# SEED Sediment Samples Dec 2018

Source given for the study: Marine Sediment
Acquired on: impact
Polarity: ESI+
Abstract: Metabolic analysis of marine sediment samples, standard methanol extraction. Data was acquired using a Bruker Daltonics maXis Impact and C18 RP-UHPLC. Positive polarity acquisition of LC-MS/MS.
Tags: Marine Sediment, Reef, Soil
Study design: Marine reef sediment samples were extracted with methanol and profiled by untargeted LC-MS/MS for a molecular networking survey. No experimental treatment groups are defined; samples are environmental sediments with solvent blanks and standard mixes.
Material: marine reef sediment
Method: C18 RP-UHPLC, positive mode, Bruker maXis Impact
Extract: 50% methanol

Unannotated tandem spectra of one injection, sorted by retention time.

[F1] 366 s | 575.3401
>33%:
575.3411
8-33%:
323.2550
<8%:
321.2490	295.2242	277.2182	339.2546

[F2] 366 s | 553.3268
>33%:
553.3260
8-33%:
496.2801	323.2584
<8%:
295.2228	496.7776	551.3155	128.9519

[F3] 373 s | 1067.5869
>33%:
1067.5839
8-33%:
602.3642	302.1715
<8%:
748.4047	448.2247	466.2372	603.3560	902.5398	301.1943	766.4198	300.2069	303.1774	903.5468	449.2149	154.1566	467.2366	749.4259	137.1309

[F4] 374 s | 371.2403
>33%:
371.2407
8-33%:
371.1605

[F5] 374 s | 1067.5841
>33%:
1067.5840
8-33%:
602.3553	302.1754	766.4097
<8%:
748.4075	449.2255	226.9525	603.3674	466.2321	448.2239

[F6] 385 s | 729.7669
>33%:
729.7654
8-33%:
307.2640	686.0615	727.4192
<8%:
685.7375	685.4028	133.0880	727.7556	177.1140	696.4125

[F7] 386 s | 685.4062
>33%:
685.4062
8-33%:
307.2659	133.0867	89.0599
<8%:
641.3767	682.4181	613.3452	308.2683

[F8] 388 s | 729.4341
>33%:
729.4324
8-33%:
307.2640	133.0884	685.3960	686.0700
<8%:
727.8785	663.1192	693.9138	158.9614	727.7595

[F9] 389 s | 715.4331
>33%:
715.4330
<8%:
307.2631	133.0848	646.3801	308.2648	712.9253	690.0748	712.4247	690.7443	177.1137	163.1472	713.4192	587.6519	525.2812	690.4063

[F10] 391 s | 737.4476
>33%:
737.4468
8-33%:
307.2634
<8%:
734.4354	133.0846	308.2656	734.7656	177.1128	734.1044	89.0598	734.9390	690.4081	671.4098	735.4393	690.0709	690.7443	109.1004	672.4097	735.1092

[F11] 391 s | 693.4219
>33%:
693.4206
8-33%:
690.4074	307.2632	690.7413	690.0754
<8%:
691.0753	133.0864	308.2683	646.3833	675.7331	177.1140	691.4112	646.0506	89.0597	675.3967	646.7166	676.0673	690.9108

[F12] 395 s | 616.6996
>33%:
616.6981	318.2399
8-33%:
540.0071	319.2438	307.2616	393.9708	477.9881
<8%:
558.0170	331.9554	455.9893	133.0842	475.9941	573.0101	413.9750	572.6729

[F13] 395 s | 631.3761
>33%:
631.3732
8-33%:
307.2635
<8%:
628.3902	318.2405	133.0854	627.8892	587.6794	629.3668	284.1975	588.0164	308.2630	89.0604	628.8861	613.3356	393.2127	119.0868	625.3423	177.1113

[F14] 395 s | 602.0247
>33%:
602.0244
8-33%:
307.2644
<8%:
318.2379	600.3527	133.0849	557.9958	262.9240	600.0203	558.3311	109.0997	525.2808	328.2251	349.1839	309.2875	599.3411	89.0581	581.3026	481.2699

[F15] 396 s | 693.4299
>33%:
693.4338
<8%:
690.4053	307.2669	690.0729	690.7363	133.0843	691.4016	177.1144	226.9521	90.9773	89.0591	158.9638	149.0236	213.1841	308.2701	371.1637	675.3853	646.7314

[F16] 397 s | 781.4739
>33%:
781.4798
8-33%:
307.2633
<8%:
779.4553	778.4608	715.4333	371.1554	715.9359	393.2147	177.1111	778.9729	716.4349

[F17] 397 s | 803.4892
>33%:
803.4893
8-33%:
307.2609
<8%:
226.9520	801.4943	133.0835	801.9451	737.4591	262.9284	227.1992	200.9521

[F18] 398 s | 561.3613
>33%:
561.3593
<8%:
559.3298	371.1621	542.8248

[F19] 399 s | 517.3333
>33%:
517.3358
8-33%:
515.3002

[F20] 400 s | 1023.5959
>33%:
1023.5978
8-33%:
137.1314	302.1743	466.2291
<8%:
602.3583	158.9638	558.3796	258.1815	704.4111	301.1970	748.4075	705.4257	603.3602	749.4100	722.4287	767.4219	132.9881	105.0332

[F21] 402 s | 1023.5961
>33%:
1023.5986
8-33%:
602.3553	158.9634
<8%:
748.4111	449.2349	558.3760	722.4142

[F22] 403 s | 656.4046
>33%:
656.4028
<8%:
307.2632	308.2669	133.0859	177.1126	653.3953	89.0606	590.8664	653.8914	590.3669

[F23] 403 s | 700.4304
>33%:
700.4291
<8%:
634.3903	634.8932	307.2632	343.2221	133.0833	635.3949	643.3811	177.1143	697.4215	166.0916	697.9047	232.1301	308.2722	221.1359

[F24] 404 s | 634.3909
>33%:
634.3896
<8%:
307.2636	308.2660	568.3519	631.3808	133.0847	577.3378	177.1109	631.8811	89.0596	632.3845	568.8492

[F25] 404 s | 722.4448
>33%:
722.4417
8-33%:
656.4042	343.2268	656.9041
<8%:
307.2632	133.0896	657.4042	590.3676	720.4016	701.4039	568.3521	590.8618	657.9117	634.4178	634.8940	720.9167	719.9266	137.1330

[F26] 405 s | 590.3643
>33%:
590.3630
<8%:
307.2628	524.3248	89.0590	308.2665	524.8266	133.0852	587.3534	533.3157	533.8117

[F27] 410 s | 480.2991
>33%:
480.2963
<8%:
158.9645

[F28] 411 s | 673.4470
>33%:
673.4489
<8%:
227.2005	670.3992	607.3800	200.9495

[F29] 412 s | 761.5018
>33%:
761.5019
<8%:
226.9533	140.0678	629.3770	158.9628	758.4619	759.4875	216.9219	343.2247

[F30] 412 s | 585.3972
>33%:
227.2005
8-33%:
228.2044	519.3148
<8%:
582.3430	133.0867	89.0603
